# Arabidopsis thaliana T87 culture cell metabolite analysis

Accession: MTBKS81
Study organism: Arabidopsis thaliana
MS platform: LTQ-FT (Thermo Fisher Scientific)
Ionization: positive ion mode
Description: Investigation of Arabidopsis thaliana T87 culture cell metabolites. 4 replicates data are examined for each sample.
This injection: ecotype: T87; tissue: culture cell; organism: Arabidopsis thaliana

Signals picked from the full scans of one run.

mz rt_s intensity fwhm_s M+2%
985.812 1423 3.6e4 3 -
982.619 1423 2.1e4 9 -
1190.971 1423 2.0e4 18 -
736.319 1423 1.7e4 6 -
1055.871 1423 1.6e4 8 -
1056.015 1423 1.6e4 8 -
1137.324 1423 1.1e4 6 -
985.681 1424 3.5e4 6 -
1190.398 1424 3.5e4 9 -
869.835 1424 2.6e4 12 -
1041.722 1424 2.5e4 12 -
1055.803 1424 2.3e4 6 -
926.199 1424 1.7e4 8 -
1041.849 1425 3.5e4 8 -
926.089 1425 3.2e4 7 -
985.947 1425 2.6e4 6 -
682.171 1425 2.2e4 9 -
681.256 1425 1.9e4 6 -
778.436 1425 1.7e4 11 -
870.072 1425 1.7e4 6 -
788.277 1426 4.5e4 6 -
821.680 1426 2.3e4 6 -
821.510 1426 2.2e4 8 -
1041.595 1426 1.9e4 6 -
1208.924 1426 1.8e4 6 -
1190.542 1427 3.8e4 7 -
1389.136 1427 2.7e4 7 -
803.965 1427 2.1e4 8 -
869.719 1427 1.9e4 6 -
739.563 1427 1.8e4 6 -
1478.225 1427 1.5e4 8 -
904.180 1428 5.5e4 8 -
821.625 1428 4.4e4 6 -
924.199 1428 4.0e4 7 -
924.137 1428 2.8e4 15 -
723.469 1428 2.6e4 5 -
252.217 1428 2.1e4 11 -
803.519 1428 1.9e4 8 -
1042.475 1428 1.6e4 8 -
778.540 1428 1.4e4 7 -
223.449 1428 1.2e4 8 -
1033.096 1429 4.7e4 6 -
1042.097 1429 2.2e4 13 -
985.884 1429 1.9e4 8 -
637.287 1429 1.3e4 7 -
1033.237 1430 4.2e4 8 -
903.957 1430 2.8e4 6 -
778.381 1430 1.6e4 12 -
1137.250 1430 1.6e4 7 -
803.854 1430 4.9e4 9 -
803.742 1430 4.8e4 7 -
904.085 1430 4.4e4 13 -
1033.382 1430 3.1e4 14 -
904.211 1430 3.1e4 7 -
803.631 1430 3.0e4 6 -
821.682 1430 2.3e4 6 -
1205.279 1430 1.9e4 4 -
1032.664 1430 1.8e4 6 -
1032.808 1431 3.8e4 13 -
1032.951 1431 3.8e4 13 -
903.834 1432 3.9e4 6 -
799.397 1433 3.5e4 6 -
703.383 1433 2.9e4 5 -
719.292 1434 1.7e4 6 -
404.156 1435 2.3e4 8 -
926.196 1435 2.2e4 8 -
295.267 1435 1.8e4 24 -
271.188 1436 2.3e4 18 -
905.587 1437 2.1e4 5 -
924.337 1437 1.5e4 8 -
924.352 1438 2.4e4 5 -
269.114 1438 2.3e4 5 -
566.261 1439 4.4e4 11 -
505.199 1439 3.8e4 8 -
699.260 1439 2.3e4 5 -
252.098 1439 2.2e4 8 -
529.714 1439 2.1e4 6 -
543.172 1439 1.8e4 11 -
503.205 1439 1.5e4 14 -
503.169 1439 1.2e4 8 -
251.594 1440 4.0e4 9 -
269.115 1440 3.5e4 9 -
670.274 1440 3.3e4 6 -
800.275 1440 2.9e4 7 -
1063.333 1440 2.6e4 5 -
861.334 1440 2.3e4 5 -
529.204 1440 1.8e4 6 -
503.260 1440 1.1e4 6 -
251.598 1440 3.7e4 9 -
1023.389 1440 3.7e4 7 -
448.161 1440 2.1e4 5 -
1058.379 1441 5.2e4 7 -
669.270 1441 4.5e4 7 -
529.212 1441 4.3e4 7 -
544.188 1441 4.2e4 10 -
251.593 1441 3.5e4 9 -
402.192 1441 2.8e4 12 -
1025.404 1441 2.8e4 5 -
341.138 1441 1.8e4 10 -
928.100 1442 5.2e4 5 -
